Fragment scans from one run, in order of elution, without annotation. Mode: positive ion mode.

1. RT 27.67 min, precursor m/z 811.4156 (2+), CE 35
    (666.4771) 8
    (679.9300) 16
    (680.6339) 43
    (723.1442) 11
    (728.0643) 7
    (736.9078) 100
    (737.9876) 5
    (788.4858) 18
    (793.6533) 9
    (1066.5312) 6
    (1164.5114) 8
    (1165.5311) 13
    (1166.5085) 5
    (1222.4583) 6

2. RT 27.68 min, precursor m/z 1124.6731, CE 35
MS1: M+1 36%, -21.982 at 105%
    (994.7201) 2
    (995.6414) 6
    (1038.6245) 4
    (1065.7173) 25
    (1066.6211) 100
    (1067.5800) 3
    (1096.6741) 3
    (1106.1047) 8
    (1106.7218) 21

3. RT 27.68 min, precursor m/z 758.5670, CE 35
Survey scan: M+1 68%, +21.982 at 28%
    (286.1764) 79
    (293.0767) 45
    (315.3238) 33
    (349.8425) 52
    (369.2182) 39
    (395.3884) 47
    (428.9781) 52
    (453.3591) 30
    (502.4828) 92
    (573.2811) 39
    (599.3138) 100
    (624.2674) 32
    (679.9802) 44
    (740.2336) 93

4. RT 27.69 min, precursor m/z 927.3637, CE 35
    (634.2302) 2
    (695.2273) 3
    (721.1987) 7
    (739.2402) 7
    (757.1927) 17
    (772.2054) 10
    (789.2228) 3
    (804.1827) 10
    (877.1916) 19
    (895.1563) 100

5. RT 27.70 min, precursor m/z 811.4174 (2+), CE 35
    (666.2764) 11
    (680.2394) 39
    (680.9864) 11
    (722.8130) 11
    (728.1393) 6
    (736.9123) 100
    (737.8698) 7
    (788.4914) 17
    (793.6068) 9
    (1066.4755) 7
    (1164.4531) 8
    (1165.4868) 13
    (1166.4568) 5
    (1222.5956) 5

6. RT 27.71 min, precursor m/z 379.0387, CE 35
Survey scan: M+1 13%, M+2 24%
    (310.0453) 40
    (310.9631) 100

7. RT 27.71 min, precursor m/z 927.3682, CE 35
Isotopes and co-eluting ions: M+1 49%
    (634.2101) 3
    (695.2556) 3
    (721.1609) 8
    (739.2044) 7
    (757.1693) 21
    (772.2370) 9
    (789.1525) 3
    (804.1879) 11
    (877.2571) 17
    (895.1276) 100

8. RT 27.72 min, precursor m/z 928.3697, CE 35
    (722.2083) 6
    (739.5040) 2
    (740.3564) 7
    (757.6722) 7
    (758.2997) 12
    (772.1757) 3
    (773.2334) 8
    (790.1906) 2
    (805.2153) 9
    (878.3008) 16
    (896.1589) 100

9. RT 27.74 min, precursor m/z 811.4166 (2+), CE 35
    (666.2541) 11
    (679.8969) 19
    (680.5378) 40
    (722.8041) 12
    (736.3581) 12
    (737.0555) 100
    (788.2784) 11
    (789.0351) 9
    (793.6368) 10
    (1065.6154) 5
    (1066.5046) 8
    (1164.4275) 7
    (1165.4822) 16
    (1222.5426) 8

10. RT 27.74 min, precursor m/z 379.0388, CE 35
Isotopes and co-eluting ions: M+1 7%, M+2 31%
    (310.1276) 40
    (311.0330) 100

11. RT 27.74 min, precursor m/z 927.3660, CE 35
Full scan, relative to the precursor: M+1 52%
    (634.2482) 3
    (695.3517) 3
    (721.3162) 7
    (739.0703) 9
    (757.2023) 21
    (772.2368) 7
    (774.0895) 2
    (789.0884) 3
    (804.1589) 11
    (877.2318) 16
    (895.1964) 100

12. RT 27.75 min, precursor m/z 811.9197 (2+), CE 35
    (665.9800) 11
    (666.9267) 18
    (679.9812) 14
    (680.6884) 53
    (681.4679) 16
    (723.5475) 22
    (728.5134) 12
    (736.7527) 61
    (737.3602) 100
    (738.0714) 40
    (788.9461) 34
    (794.1116) 14
    (1165.5664) 19
    (1166.5017) 19

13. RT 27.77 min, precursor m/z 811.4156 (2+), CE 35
    (666.2954) 15
    (680.2296) 50
    (680.8513) 22
    (722.8217) 12
    (723.4868) 6
    (728.4404) 6
    (736.7440) 100
    (737.4152) 49
    (788.4847) 25
    (793.6202) 12
    (1066.4792) 9
    (1164.4685) 8
    (1165.5193) 20
    (1222.5212) 9

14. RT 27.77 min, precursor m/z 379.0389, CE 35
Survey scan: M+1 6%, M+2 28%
    (310.0190) 39
    (310.9594) 100

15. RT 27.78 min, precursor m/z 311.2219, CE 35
    (204.0136) 27
    (204.9702) 8
    (205.9367) 10
    (245.1303) 22
    (246.0636) 61
    (247.0647) 43
    (248.0562) 27
    (269.0331) 20
    (269.9993) 26
    (275.3363) 10
    (281.9797) 8
    (283.0056) 57
    (284.0315) 100
    (293.0983) 21

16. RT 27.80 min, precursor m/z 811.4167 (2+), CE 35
    (666.2806) 14
    (679.9230) 17
    (680.5668) 51
    (723.0450) 17
    (728.1725) 6
    (736.8502) 100
    (737.5024) 27
    (788.2877) 18
    (789.0200) 11
    (793.7671) 15
    (1065.4735) 7
    (1164.4880) 9
    (1165.5181) 19
    (1222.5411) 10

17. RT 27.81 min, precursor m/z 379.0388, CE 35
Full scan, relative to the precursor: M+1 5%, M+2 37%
    (309.9921) 30
    (310.9730) 100

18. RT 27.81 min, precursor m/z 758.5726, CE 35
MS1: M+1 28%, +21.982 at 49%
    (341.1458) 43
    (368.0665) 37
    (415.1115) 23
    (493.0041) 75
    (496.5336) 74
    (502.3123) 100
    (520.2543) 36
    (575.6022) 20
    (594.1428) 50
    (599.0369) 25
    (637.7409) 32
    (714.6841) 21
    (726.3257) 31
    (739.3244) 51

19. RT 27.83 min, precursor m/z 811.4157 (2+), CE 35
    (666.2068) 11
    (680.2097) 47
    (681.0547) 20
    (722.7584) 10
    (736.7820) 100
    (737.4627) 46
    (788.5498) 25
    (793.3315) 6
    (794.0334) 7
    (1066.4453) 6
    (1164.5238) 11
    (1165.5286) 21
    (1166.4830) 6
    (1222.5095) 9

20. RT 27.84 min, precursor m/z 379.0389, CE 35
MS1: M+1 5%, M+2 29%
    (309.9893) 31
    (310.9612) 100

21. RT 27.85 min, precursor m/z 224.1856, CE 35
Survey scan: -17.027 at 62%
    (93.9873) 6
    (108.8432) 6
    (153.1756) 8
    (158.9079) 6
    (178.0441) 8
    (181.9306) 11
    (182.9772) 17
    (188.2115) 15
    (189.1564) 16
    (196.0374) 15
    (197.0057) 42
    (206.2515) 24
    (207.1645) 100
    (208.1483) 84

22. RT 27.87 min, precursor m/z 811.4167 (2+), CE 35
    (666.4133) 19
    (680.2798) 52
    (680.9725) 18
    (722.8445) 14
    (736.7717) 100
    (737.4632) 32
    (788.4657) 22
    (794.1533) 9
    (995.2769) 5
    (1066.4607) 8
    (1164.4362) 8
    (1165.5150) 21
    (1166.5856) 7
    (1222.5388) 8

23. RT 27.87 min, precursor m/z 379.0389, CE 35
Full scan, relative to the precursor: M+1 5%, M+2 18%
    (310.0257) 37
    (310.9557) 100

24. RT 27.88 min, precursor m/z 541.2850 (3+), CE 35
    (491.3044) 11
    (497.7578) 3
    (509.6949) 9
    (525.6468) 5
    (582.8141) 3
    (680.0806) 5
    (736.5472) 100

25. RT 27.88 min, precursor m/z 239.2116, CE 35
    (131.1589) 18
    (133.0834) 100
    (160.9648) 28
    (169.1154) 12
    (179.1921) 22
    (181.2270) 15
    (195.0647) 12
    (198.1552) 11
    (204.1157) 18
    (208.1028) 24
    (211.0529) 30
    (218.9432) 24
    (221.0346) 94
    (229.8109) 11

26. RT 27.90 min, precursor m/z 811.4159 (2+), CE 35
    (666.5261) 18
    (680.2438) 50
    (680.9519) 18
    (722.8187) 14
    (728.0970) 6
    (736.7903) 100
    (737.4766) 35
    (788.5099) 26
    (794.0318) 7
    (1066.4545) 7
    (1164.4510) 9
    (1165.5363) 24
    (1166.6233) 6
    (1222.4619) 8

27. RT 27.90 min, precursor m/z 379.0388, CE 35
    (310.0164) 37
    (310.9590) 100

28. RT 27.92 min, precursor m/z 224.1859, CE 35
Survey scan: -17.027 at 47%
    (159.9590) 4
    (160.9415) 5
    (165.1195) 3
    (179.1730) 4
    (180.1444) 3
    (182.8502) 31
    (190.0921) 5
    (194.8969) 4
    (196.1594) 6
    (196.9662) 9
    (206.0230) 13
    (207.1675) 100
    (208.1506) 81
    (209.9822) 5

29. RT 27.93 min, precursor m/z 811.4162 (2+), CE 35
    (666.2347) 16
    (680.1596) 40
    (681.0327) 17
    (722.7807) 12
    (723.5499) 6
    (728.0515) 8
    (736.7749) 100
    (737.4955) 35
    (788.5170) 25
    (794.1432) 9
    (1066.4719) 8
    (1164.5299) 8
    (1165.5110) 18
    (1222.4628) 8

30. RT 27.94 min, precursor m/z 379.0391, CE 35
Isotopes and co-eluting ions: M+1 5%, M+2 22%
    (310.1360) 40
    (311.0091) 100

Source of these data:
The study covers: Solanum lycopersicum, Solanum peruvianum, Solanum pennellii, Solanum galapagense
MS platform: LTQ-FT (Thermo Fisher Scientific)
This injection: organism: Solanum galapagense; cultivar: LA1408; tissue: fruit
Title: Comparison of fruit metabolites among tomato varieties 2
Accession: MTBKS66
